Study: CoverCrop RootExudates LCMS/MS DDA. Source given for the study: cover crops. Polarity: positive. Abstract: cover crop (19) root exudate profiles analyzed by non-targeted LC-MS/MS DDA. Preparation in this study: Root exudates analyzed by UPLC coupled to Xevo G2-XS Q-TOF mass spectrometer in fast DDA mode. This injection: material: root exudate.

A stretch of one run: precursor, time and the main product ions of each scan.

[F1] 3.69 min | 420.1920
420.188(81) 402.108(35) 350.167(49) 348.105(33) 337.115(27) 299.119(28) 299.059(32) 298.038(20) 271.120(100) 261.140(20) 227.041(31) 215.094(46) 204.114(28) 201.106(19) 161.075(52) 157.147(26) 154.103(20) 146.100(22) 141.052(22) 140.148(23) 126.131(19) 112.120(19)

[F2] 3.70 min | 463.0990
445.268(85) 427.116(61) 419.231(58) 404.161(64) 403.253(82) 383.103(63) 355.165(61) 354.145(67) 315.960(67) 273.107(100) 249.016(85) 230.131(63) 228.095(73) 209.163(57) 208.152(58) 204.077(52) 174.156(99) 166.050(66) 140.073(57) 137.066(76) 119.091(54) 109.072(58)

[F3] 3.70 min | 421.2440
404.202(100) 403.102(40) 362.128(67) 360.149(40) 307.137(46) 298.105(51) 283.155(42) 273.178(38) 263.210(44) 260.156(56) 250.075(43) 202.049(36) 195.110(72) 192.037(50) 182.074(52) 178.083(42) 152.076(42) 127.983(44) 123.048(50) 123.012(42) 122.093(47) 121.090(42)

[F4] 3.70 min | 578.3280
578.332(100) 548.331(39) 530.796(62) 517.231(42) 510.181(42) 477.220(42) 469.271(53) 435.183(96) 425.248(62) 373.106(42) 358.159(51) 314.120(54) 308.156(38) 306.081(43) 257.057(48) 251.071(42) 243.124(66) 225.108(44) 192.161(70) 183.062(42) 174.153(42) 89.060(81)

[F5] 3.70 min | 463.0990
446.308(49) 445.284(100) 445.132(45) 400.199(79) 388.171(37) 380.145(51) 363.054(41) 358.096(40) 302.127(43) 265.146(86) 252.161(48) 239.090(39) 232.124(45) 231.029(49) 231.021(51) 230.168(48) 218.101(61) 215.100(46) 195.129(49) 174.153(50) 160.074(45) 125.097(41)

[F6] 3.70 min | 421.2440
377.232(32) 376.145(66) 362.137(48) 358.044(35) 351.070(36) 350.173(35) 344.243(39) 332.154(47) 305.208(35) 272.129(100) 264.117(33) 259.148(54) 229.086(47) 227.039(33) 208.153(64) 170.116(45) 167.101(36) 155.100(40) 146.100(44) 132.105(60) 124.078(38) 114.089(38)

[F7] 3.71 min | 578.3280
578.325(85) 561.303(72) 560.753(49) 532.706(48) 522.934(92) 500.768(68) 500.330(49) 490.255(52) 473.092(41) 455.123(62) 430.221(44) 429.180(62) 403.162(55) 394.162(86) 357.156(45) 346.191(100) 265.116(42) 245.118(52) 241.086(51) 196.122(51) 186.062(59) 89.066(83)

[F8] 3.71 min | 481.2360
465.246(32) 463.161(66) 438.221(41) 436.098(41) 435.238(69) 395.187(38) 385.215(50) 382.254(32) 381.275(32) 379.168(32) 356.133(35) 353.145(36) 324.102(65) 320.163(32) 281.068(44) 264.160(36) 261.122(30) 244.221(89) 237.120(40) 207.069(50) 207.042(100) 154.135(44)

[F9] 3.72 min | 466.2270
449.160(37) 449.143(25) 438.230(38) 385.153(35) 371.079(26) 366.242(100) 355.093(27) 348.149(32) 344.222(25) 326.207(42) 321.144(43) 290.061(29) 262.145(36) 257.100(46) 217.111(41) 207.064(25) 204.978(46) 197.087(25) 180.112(29) 166.084(25) 128.068(27) 86.098(27)

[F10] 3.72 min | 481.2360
464.289(37) 463.248(61) 438.222(75) 427.040(62) 421.214(38) 419.223(51) 365.138(46) 337.178(46) 307.174(38) 269.116(49) 267.019(37) 265.015(37) 254.066(52) 251.169(36) 250.120(36) 213.065(100) 209.135(56) 191.086(39) 166.070(39) 129.099(67) 123.110(56) 83.072(40)

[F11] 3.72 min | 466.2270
466.231(100) 444.155(13) 426.075(21) 408.172(15) 398.120(16) 392.071(15) 385.195(15) 384.179(14) 342.192(15) 337.191(13) 307.308(12) 269.123(28) 259.095(15) 241.070(13) 227.144(13) 189.032(14) 179.103(15) 167.066(18) 166.064(28) 151.009(13) 150.057(17) 97.101(18)

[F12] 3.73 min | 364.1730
346.228(46) 329.119(89) 327.174(42) 310.185(38) 306.166(41) 282.176(44) 264.166(100) 239.032(57) 222.102(64) 218.156(47) 217.057(36) 175.113(37) 175.095(48) 169.053(51) 160.082(70) 160.046(36) 148.118(46) 139.136(41) 120.084(54) 99.048(58) 95.055(54) 83.051(56)

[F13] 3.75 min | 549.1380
531.280(11) 520.285(8) 503.126(12) 503.074(11) 502.088(9) 491.288(14) 490.164(9) 459.197(9) 447.094(11) 445.528(14) 417.117(100) 361.177(13) 357.028(12) 346.095(11) 297.068(8) 290.101(13) 286.122(15) 282.047(10) 278.070(10) 267.082(8) 174.148(13) 160.082(9)

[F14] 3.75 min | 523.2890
506.303(65) 506.281(30) 506.101(70) 505.256(33) 488.102(38) 470.760(57) 423.993(33) 393.287(76) 392.150(30) 381.062(36) 376.009(35) 364.848(46) 349.225(39) 332.079(48) 318.218(43) 317.200(84) 303.171(44) 295.158(43) 257.127(52) 247.173(100) 192.156(44) 132.105(34)

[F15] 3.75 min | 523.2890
505.229(28) 481.214(40) 465.140(29) 457.129(27) 449.787(31) 433.078(36) 349.122(37) 324.125(28) 311.076(29) 310.154(30) 262.184(35) 259.017(29) 249.015(46) 239.130(58) 219.039(53) 208.153(100) 208.139(27) 204.171(41) 201.036(36) 194.112(37) 194.099(41) 151.074(29)

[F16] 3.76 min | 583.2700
565.447(57) 553.132(46) 540.042(61) 527.261(56) 495.209(46) 471.162(61) 444.205(100) 427.036(51) 409.123(51) 355.269(46) 349.073(46) 329.141(59) 325.030(43) 322.261(52) 312.124(59) 298.038(48) 241.096(71) 213.130(72) 192.047(51) 161.051(44) 131.076(87) 125.104(59)

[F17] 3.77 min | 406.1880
389.169(44) 388.198(28) 366.128(36) 334.139(24) 324.179(39) 308.159(30) 305.157(37) 289.995(26) 260.187(23) 245.088(31) 213.065(27) 212.085(23) 198.124(23) 186.093(25) 182.991(31) 174.158(27) 161.089(21) 157.047(50) 111.087(28) 108.088(100) 99.009(49) 85.071(24)

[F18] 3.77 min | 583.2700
566.426(100) 548.155(61) 541.139(38) 504.314(37) 501.176(40) 478.127(45) 455.266(36) 452.685(40) 452.164(42) 449.170(93) 431.126(37) 427.026(57) 422.181(37) 413.032(40) 376.101(37) 371.205(73) 333.027(41) 315.679(36) 295.207(40) 255.146(59) 156.070(41) 140.079(60)

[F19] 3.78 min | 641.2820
637.603(38) 627.299(34) 605.176(26) 598.485(70) 597.489(32) 579.271(48) 570.243(40) 525.096(100) 519.178(36) 509.237(29) 504.504(26) 480.318(32) 451.205(30) 427.027(34) 410.823(31) 400.174(44) 302.076(35) 297.099(27) 255.134(27) 215.135(25) 190.006(25) 144.094(30)

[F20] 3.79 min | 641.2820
628.386(52) 612.982(39) 599.159(38) 597.469(80) 592.690(65) 571.685(38) 570.655(35) 499.337(38) 481.208(39) 447.727(39) 440.121(46) 435.151(34) 414.156(61) 387.119(37) 365.204(94) 357.202(35) 344.250(100) 340.139(34) 307.130(34) 283.170(89) 256.200(58) 169.093(66)

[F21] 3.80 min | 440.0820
423.168(13) 378.158(13) 358.098(12) 307.056(11) 283.061(19) 274.180(11) 259.094(15) 245.093(28) 238.114(14) 231.067(15) 221.968(28) 220.957(13) 216.104(13) 214.145(14) 192.048(100) 149.036(17) 148.043(15) 141.064(12) 124.080(14) 116.103(11) 109.033(10) 105.023(11)

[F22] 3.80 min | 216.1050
201.117(23) 199.064(11) 189.054(14) 187.100(11) 187.091(12) 186.092(69) 173.075(11) 172.078(100) 170.064(12) 160.119(13) 158.096(14) 154.064(33) 146.096(13) 144.080(22) 143.078(13) 136.080(12) 134.058(17) 128.054(12) 127.063(13) 127.054(32) 115.060(14) 91.058(16)

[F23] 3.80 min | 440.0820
423.166(27) 371.810(18) 367.133(17) 364.046(18) 358.126(16) 351.163(15) 323.184(18) 298.156(17) 280.125(18) 271.153(24) 247.014(16) 229.017(23) 220.951(26) 215.050(21) 194.091(19) 193.054(21) 192.048(100) 178.018(20) 156.148(33) 117.065(19) 117.024(16) 101.070(31)

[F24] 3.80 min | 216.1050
201.109(13) 201.057(9) 200.108(9) 198.061(16) 187.100(25) 186.092(54) 173.079(8) 172.113(10) 172.075(100) 170.063(37) 158.090(7) 144.079(24) 143.088(10) 141.084(8) 134.075(9) 134.060(13) 128.063(16) 128.054(10) 127.053(14) 118.062(10) 115.055(32) 92.953(10)

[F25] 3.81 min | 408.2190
390.089(32) 377.106(100) 308.119(34) 305.244(33) 295.178(33) 292.145(69) 280.174(35) 265.072(41) 249.020(44) 247.088(31) 243.993(33) 219.079(35) 199.077(31) 174.151(32) 173.082(80) 149.023(58) 144.083(31) 144.041(71) 114.092(32) 113.116(37) 112.105(31) 88.077(31)

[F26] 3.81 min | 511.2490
451.228(64) 430.125(87) 414.168(66) 409.169(48) 363.079(56) 362.182(100) 357.000(47) 349.159(69) 349.074(84) 329.155(58) 328.161(48) 327.134(73) 325.184(69) 320.054(58) 316.049(61) 259.182(55) 214.157(47) 199.092(45) 197.091(50) 178.132(81) 148.025(52) 146.028(45)

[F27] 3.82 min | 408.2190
391.219(100) 377.125(46) 377.104(52) 362.225(51) 350.129(39) 349.164(61) 288.129(68) 265.082(56) 261.070(47) 258.122(50) 256.059(94) 251.138(66) 247.054(38) 237.104(47) 234.113(51) 233.087(40) 229.048(46) 222.153(85) 222.110(45) 215.099(37) 165.068(40) 148.904(73)

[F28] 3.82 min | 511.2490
482.735(39) 465.193(41) 457.231(40) 437.250(53) 431.233(93) 424.671(48) 409.145(100) 400.190(45) 348.180(57) 292.048(41) 290.079(58) 290.062(49) 286.258(44) 283.097(41) 282.175(85) 245.097(39) 222.998(50) 214.114(49) 208.143(49) 201.131(44) 184.070(56) 162.040(72)

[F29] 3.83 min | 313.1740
255.073(7) 202.103(24) 202.095(11) 185.096(7) 185.086(4) 184.099(17) 184.087(100) 160.087(17) 159.082(8) 157.075(19) 155.051(4) 140.037(5) 130.066(5) 114.097(7) 114.089(10) 112.111(13) 107.085(7) 99.052(5) 98.101(5)

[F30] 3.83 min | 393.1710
376.203(57) 375.149(49) 321.090(47) 284.100(100) 272.181(99) 268.057(97) 268.050(54) 262.141(52) 245.095(62) 228.164(73) 225.066(53) 215.154(54) 213.095(66) 199.101(81) 195.106(49) 189.118(46) 184.085(49) 168.138(58) 157.048(52) 149.087(60) 112.111(63) 98.093(58)

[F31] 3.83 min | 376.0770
359.199(20) 359.164(45) 358.215(28) 353.236(20) 319.171(35) 317.200(28) 295.098(27) 279.141(24) 278.138(100) 276.153(20) 275.197(23) 272.126(25) 255.067(40) 245.052(21) 231.065(24) 230.071(26) 228.144(33) 224.092(45) 217.118(21) 203.082(23) 126.098(20) 111.085(21)

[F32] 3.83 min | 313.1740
231.079(10) 227.100(9) 215.058(8) 213.192(6) 202.113(7) 202.099(21) 186.993(6) 186.089(7) 185.088(6) 184.087(100) 167.044(6) 166.088(6) 160.113(8) 160.090(14) 160.081(8) 157.093(6) 133.075(7) 124.994(8) 123.122(7) 114.107(7) 112.117(10) 112.111(20)

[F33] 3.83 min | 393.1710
376.187(30) 375.140(46) 365.188(30) 342.081(30) 336.215(44) 333.087(28) 301.091(100) 277.178(34) 267.169(32) 265.151(47) 263.101(27) 240.069(28) 234.154(27) 193.057(28) 175.113(38) 169.058(31) 166.092(76) 141.056(28) 127.069(75) 112.112(34) 105.033(27) 100.086(28)

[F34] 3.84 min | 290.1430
272.156(5) 248.145(5) 244.167(6) 230.114(5) 205.113(14) 204.102(100) 201.117(4) 188.142(5) 159.101(5) 158.100(5) 148.117(11) 134.059(5) 131.062(6)

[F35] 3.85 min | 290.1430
272.170(5) 244.174(5) 215.139(5) 208.104(5) 205.108(12) 204.104(100) 200.109(7) 192.105(4) 158.102(4) 148.111(6)

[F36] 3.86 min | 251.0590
234.194(12) 207.102(100) 206.152(21) 206.102(12) 205.080(12) 192.155(15) 192.135(11) 191.068(51) 176.072(11) 169.103(17) 164.075(15) 163.035(11) 160.086(19) 153.039(11) 149.096(14) 149.062(14) 147.072(26) 122.094(22) 105.075(13) 103.058(20) 95.090(21) 91.051(12)

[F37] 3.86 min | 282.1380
264.167(13) 264.158(16) 246.156(22) 246.144(16) 237.166(25) 236.166(100) 219.148(8) 219.136(22) 218.156(9) 200.101(16) 200.071(10) 190.118(11) 178.086(17) 178.053(10) 163.139(11) 162.132(29) 162.123(12) 158.104(8) 149.018(10) 137.098(9) 107.077(8) 79.061(11)

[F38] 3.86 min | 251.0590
234.155(26) 207.110(28) 207.102(100) 193.020(9) 191.070(11) 191.063(9) 177.110(7) 173.062(8) 169.072(8) 164.114(19) 163.141(25) 162.092(27) 157.100(7) 145.102(11) 144.089(9) 137.090(8) 122.062(9) 120.089(8) 108.088(14) 94.075(11) 94.069(7) 83.088(11)

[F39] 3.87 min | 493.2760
476.233(18) 476.201(13) 463.294(18) 457.135(13) 432.141(12) 380.269(65) 379.277(100) 379.252(12) 365.077(13) 329.152(15) 329.140(12) 324.112(12) 291.005(17) 265.144(18) 250.109(13) 227.078(31) 208.156(18) 204.962(12) 192.166(14) 136.067(12) 135.081(11) 83.048(13)

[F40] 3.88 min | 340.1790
340.184(6) 305.141(8) 294.161(6) 283.162(7) 281.116(7) 258.116(8) 258.082(9) 240.123(20) 230.091(6) 225.070(7) 222.135(6) 222.112(100) 204.113(7) 200.081(7) 178.106(8) 165.090(6) 163.117(7) 159.076(6) 149.100(17) 144.103(9) 133.109(6) 112.111(13)

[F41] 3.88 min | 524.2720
446.143(35) 427.198(57) 390.672(33) 389.130(41) 368.067(37) 327.113(51) 326.026(34) 305.156(37) 301.079(100) 271.116(32) 269.047(32) 248.042(33) 221.063(42) 209.173(50) 208.089(32) 169.844(43) 156.150(41) 156.069(44) 153.021(34) 149.026(42) 146.061(44) 127.125(51)

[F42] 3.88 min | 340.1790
322.227(30) 322.203(23) 297.169(16) 258.129(17) 240.136(15) 223.126(40) 223.115(24) 222.122(85) 222.110(100) 214.090(18) 203.094(16) 182.116(19) 177.096(15) 172.105(17) 169.092(22) 135.083(34) 124.123(23) 124.079(19) 119.091(34) 112.112(39) 107.088(18) 98.100(23)

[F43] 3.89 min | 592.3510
580.863(59) 575.227(48) 574.237(38) 559.626(75) 556.345(44) 548.370(39) 546.245(46) 539.181(72) 519.204(45) 466.280(72) 460.256(74) 423.173(52) 417.081(38) 387.080(40) 378.125(47) 357.167(58) 345.064(39) 294.140(100) 292.154(38) 277.071(52) 247.066(40) 70.071(54)

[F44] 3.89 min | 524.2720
524.274(100) 516.276(29) 481.270(25) 434.130(28) 408.114(25) 395.134(23) 383.063(21) 348.198(27) 342.212(38) 334.152(57) 301.098(27) 301.083(36) 269.036(27) 251.093(21) 215.945(23) 192.169(29) 185.100(47) 181.089(21) 172.131(24) 152.034(22) 138.021(22) 112.045(27)

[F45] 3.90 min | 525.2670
508.266(60) 508.153(61) 498.256(55) 466.197(46) 426.874(49) 422.220(83) 383.141(65) 353.190(66) 340.249(45) 339.094(62) 302.140(63) 302.072(48) 301.074(57) 298.206(100) 279.136(56) 262.142(61) 251.093(51) 249.077(56) 247.066(49) 174.149(57) 95.029(49) 55.059(54)

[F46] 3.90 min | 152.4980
150.046(80) 136.036(88) 134.056(37) 133.086(86) 133.063(100) 127.056(41) 127.049(39) 123.055(49) 122.057(37) 111.044(37) 108.076(41) 108.044(45) 102.051(39) 98.100(55) 78.051(45) 77.041(41) 70.978(37) 69.994(37) 65.042(94) 58.067(80)

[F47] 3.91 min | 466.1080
456.261(26) 449.205(70) 449.158(51) 422.249(29) 421.222(35) 348.153(58) 337.236(54) 331.064(93) 327.149(52) 272.092(27) 262.159(29) 257.064(32) 243.059(100) 243.041(54) 238.956(37) 216.067(36) 215.060(87) 215.047(41) 214.048(92) 193.047(34) 174.153(32) 130.108(49)

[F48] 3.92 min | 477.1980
477.201(82) 459.320(90) 453.196(59) 450.214(50) 449.320(76) 433.200(55) 432.249(100) 417.245(98) 415.181(50) 376.902(60) 336.027(55) 330.138(57) 283.096(59) 215.103(55) 213.048(66) 208.158(72) 202.106(52) 192.165(93) 174.159(82) 155.991(56) 124.090(62) 85.073(54)

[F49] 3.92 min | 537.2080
520.142(56) 519.262(45) 507.326(30) 474.193(20) 429.121(30) 409.165(26) 395.218(20) 381.134(20) 378.111(100) 373.939(51) 371.171(25) 311.059(21) 309.124(32) 274.053(23) 260.082(21) 239.935(21) 229.019(22) 226.088(20) 223.109(27) 211.065(20) 181.085(20) 154.083(27)

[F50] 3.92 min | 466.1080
449.177(46) 421.122(40) 352.252(43) 345.113(42) 338.251(47) 294.084(40) 268.081(46) 259.100(41) 256.070(40) 243.057(51) 243.048(100) 235.030(56) 231.029(52) 216.040(55) 215.065(49) 215.053(55) 209.120(55) 205.069(46) 152.110(54) 115.039(41) 112.118(59) 102.058(49)

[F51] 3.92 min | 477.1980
460.288(100) 460.137(34) 459.305(51) 459.224(32) 424.117(38) 394.213(40) 371.170(33) 353.195(32) 321.177(34) 312.237(33) 281.141(34) 268.099(30) 253.120(30) 223.099(33) 212.137(48) 208.158(84) 192.153(42) 174.155(43) 174.148(92) 138.100(38) 111.049(38) 99.042(34)

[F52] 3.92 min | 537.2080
537.216(100) 520.209(20) 508.151(11) 507.329(22) 507.130(9) 493.337(10) 474.211(10) 462.089(9) 415.149(16) 406.023(11) 367.035(9) 356.171(10) 343.039(9) 335.144(10) 285.064(17) 274.104(16) 271.075(14) 264.124(16) 234.192(11) 223.063(9) 174.156(14) 146.051(10)

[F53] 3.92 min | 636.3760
618.161(46) 596.124(63) 593.139(56) 592.392(64) 558.886(45) 523.319(42) 466.208(44) 436.103(47) 413.118(45) 408.100(58) 377.117(100) 352.057(47) 346.991(56) 337.120(62) 314.100(74) 311.193(42) 299.183(46) 257.106(73) 231.030(49) 225.127(51) 207.123(85) 192.067(45)

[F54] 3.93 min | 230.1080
186.087(5) 184.133(29) 184.118(7) 173.111(6) 173.098(6) 173.090(6) 169.086(11) 157.102(8) 157.072(7) 148.087(15) 143.078(7) 131.079(5) 130.052(6) 129.070(7) 112.041(23) 102.060(10) 102.052(10) 100.116(15) 100.110(33) 85.030(100) 84.045(16) 83.087(34)

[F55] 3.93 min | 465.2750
465.280(84) 448.252(68) 448.224(35) 447.250(100) 430.246(61) 422.264(45) 406.269(42) 394.165(50) 375.107(35) 365.224(53) 352.207(38) 338.129(90) 311.210(50) 305.172(50) 285.168(38) 276.922(55) 254.090(40) 253.117(41) 163.131(36) 154.049(41) 133.064(56) 97.076(42)

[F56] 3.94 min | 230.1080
216.048(7) 202.096(7) 190.128(6) 184.138(11) 184.127(9) 148.084(7) 143.088(6) 130.053(5) 126.100(7) 112.046(6) 112.040(14) 111.967(5) 102.056(22) 102.052(9) 100.114(18) 100.108(8) 95.059(5) 88.015(10) 85.030(100) 84.047(9) 83.087(24) 57.035(5)

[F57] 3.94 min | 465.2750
465.280(100) 447.127(23) 422.267(19) 390.296(26) 383.781(32) 367.136(20) 366.098(24) 360.199(25) 359.190(20) 310.052(18) 309.102(23) 298.114(21) 275.106(34) 268.090(16) 262.164(19) 245.090(25) 228.140(18) 217.171(28) 156.136(18) 153.086(22) 153.075(16) 127.048(20)

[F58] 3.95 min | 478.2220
460.244(51) 437.189(51) 435.287(71) 421.866(50) 414.112(65) 407.758(69) 404.159(51) 397.152(69) 378.237(81) 336.073(45) 329.198(44) 288.069(48) 281.267(44) 254.079(100) 232.026(45) 217.009(56) 207.068(66) 194.121(49) 191.105(44) 174.154(48) 172.004(46) 165.134(70)

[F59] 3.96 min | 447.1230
429.210(6) 407.050(8) 401.203(13) 393.147(8) 344.106(11) 344.082(7) 343.123(10) 343.102(63) 299.158(8) 276.119(6) 273.098(28) 255.084(7) 215.063(38) 215.054(67) 199.097(7) 179.033(100) 176.100(8) 173.085(8) 157.054(16) 157.048(15) 143.059(7) 87.046(7)

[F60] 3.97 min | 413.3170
396.320(100) 396.296(32) 378.311(53) 370.048(30) 332.156(25) 282.262(29) 282.093(37) 248.088(69) 239.098(28) 230.223(66) 229.132(29) 228.152(26) 227.147(28) 213.204(55) 213.194(73) 156.139(24) 136.074(36) 114.090(39) 112.121(25) 100.117(38) 100.109(49) 98.089(27)

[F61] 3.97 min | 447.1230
429.170(11) 429.135(12) 411.196(12) 407.024(12) 343.100(58) 280.181(12) 273.107(17) 273.092(29) 255.089(11) 255.078(12) 249.138(15) 243.147(13) 241.065(14) 233.106(33) 229.157(21) 219.031(19) 215.057(50) 179.045(20) 179.031(86) 174.156(10) 157.051(100) 99.010(11)

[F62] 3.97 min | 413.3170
396.316(45) 396.259(35) 396.201(37) 395.286(31) 395.141(52) 378.319(100) 331.140(21) 331.103(20) 298.023(18) 266.099(23) 265.228(22) 230.227(48) 213.196(55) 188.072(26) 160.074(24) 150.032(32) 117.137(19) 116.107(19) 114.090(68) 112.118(39) 112.113(32) 100.112(48)

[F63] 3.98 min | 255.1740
241.038(19) 239.131(11) 238.211(19) 238.152(15) 237.204(16) 214.090(25) 213.085(14) 195.110(11) 194.160(13) 186.049(16) 177.141(15) 164.111(19) 155.124(25) 152.069(19) 128.113(42) 128.107(100) 119.090(17) 115.069(12) 110.097(96) 100.118(23) 81.067(12) 79.054(18)
